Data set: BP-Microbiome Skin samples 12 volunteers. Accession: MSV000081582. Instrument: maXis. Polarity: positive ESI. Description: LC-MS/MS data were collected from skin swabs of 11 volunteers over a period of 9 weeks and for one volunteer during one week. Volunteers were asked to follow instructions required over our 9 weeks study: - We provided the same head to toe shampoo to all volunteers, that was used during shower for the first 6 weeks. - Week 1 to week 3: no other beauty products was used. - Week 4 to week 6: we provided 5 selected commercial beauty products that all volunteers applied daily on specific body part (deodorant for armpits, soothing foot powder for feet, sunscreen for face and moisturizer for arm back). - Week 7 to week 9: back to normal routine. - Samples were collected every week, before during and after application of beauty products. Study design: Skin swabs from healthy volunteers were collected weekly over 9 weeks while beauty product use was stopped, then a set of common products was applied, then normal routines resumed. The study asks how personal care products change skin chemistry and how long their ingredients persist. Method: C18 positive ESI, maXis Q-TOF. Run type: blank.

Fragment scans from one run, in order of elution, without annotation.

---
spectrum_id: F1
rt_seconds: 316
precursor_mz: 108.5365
masses: [98.5127, 97.5135, 87.0006, 81.0698, 96.0097]
heights: [100, 86, 34, 28, 28]

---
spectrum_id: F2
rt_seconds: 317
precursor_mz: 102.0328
masses: [88.0198, 79.0174, 83.0362, 97.0261, 91.0253, 84.9583, 88.0832]
heights: [100, 48, 45, 39, 37, 20, 8]

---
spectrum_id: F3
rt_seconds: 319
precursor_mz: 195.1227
masses: [167.0730, 123.1118, 154.0892, 176.9660]
heights: [100, 46, 38, 27]

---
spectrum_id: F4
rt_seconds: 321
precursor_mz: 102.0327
masses: [97.0281, 88.0203, 79.0156]
heights: [100, 90, 51]

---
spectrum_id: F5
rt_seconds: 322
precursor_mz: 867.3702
masses: [453.1660, 454.1775, 437.1837, 604.1203, 453.2357, 266.9499, 205.9852, 477.1300, 587.3763, 460.1835, 683.1157, 348.9518, 454.0124, 456.1734, 772.5725, 405.1621, 648.1406, 455.1729, 417.3364, 570.0224, 774.3251, 734.7936, 801.3693, 438.1841, 564.9695, 850.3975, 576.7770, 798.7040]
heights: [100, 31, 16, 14, 14, 13, 13, 12, 12, 12, 12, 11, 11, 10, 10, 10, 10, 9, 8, 8, 8, 8, 8, 8, 8, 8, 7, 7]

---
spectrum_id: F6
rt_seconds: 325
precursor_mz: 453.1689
masses: [453.1745, 166.9441, 173.1131, 312.8297, 395.3546, 434.8321, 192.0052, 384.9494, 227.9899, 123.1141, 178.2086, 145.8303]
heights: [100, 31, 27, 25, 25, 24, 21, 20, 20, 19, 8, 3]

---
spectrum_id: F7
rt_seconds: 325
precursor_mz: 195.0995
masses: [195.0972, 167.0726, 135.9614, 171.9590, 170.9516, 115.0263, 149.0575, 178.1714]
heights: [100, 70, 38, 37, 34, 33, 28, 14]

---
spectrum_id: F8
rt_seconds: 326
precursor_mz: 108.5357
masses: [98.5114]
heights: [100]

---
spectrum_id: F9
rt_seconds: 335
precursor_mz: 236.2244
masses: [219.1936, 97.8553, 83.0216, 145.1210, 219.0473, 89.0582, 195.0276, 189.1318, 163.1312, 213.0023, 102.1008, 153.9041]
heights: [100, 41, 36, 34, 32, 31, 30, 28, 26, 26, 25, 8]

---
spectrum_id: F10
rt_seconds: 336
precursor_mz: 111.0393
masses: [87.0043, 106.0144, 100.0323, 97.0252]
heights: [100, 100, 95, 81]

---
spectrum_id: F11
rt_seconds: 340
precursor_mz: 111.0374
masses: [97.0260, 109.0363, 88.0234, 87.0043, 105.1259]
heights: [100, 81, 79, 75, 40]

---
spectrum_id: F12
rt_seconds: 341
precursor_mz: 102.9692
masses: [88.0237, 97.0265, 79.0179, 84.9564, 90.1190]
heights: [100, 47, 35, 21, 16]
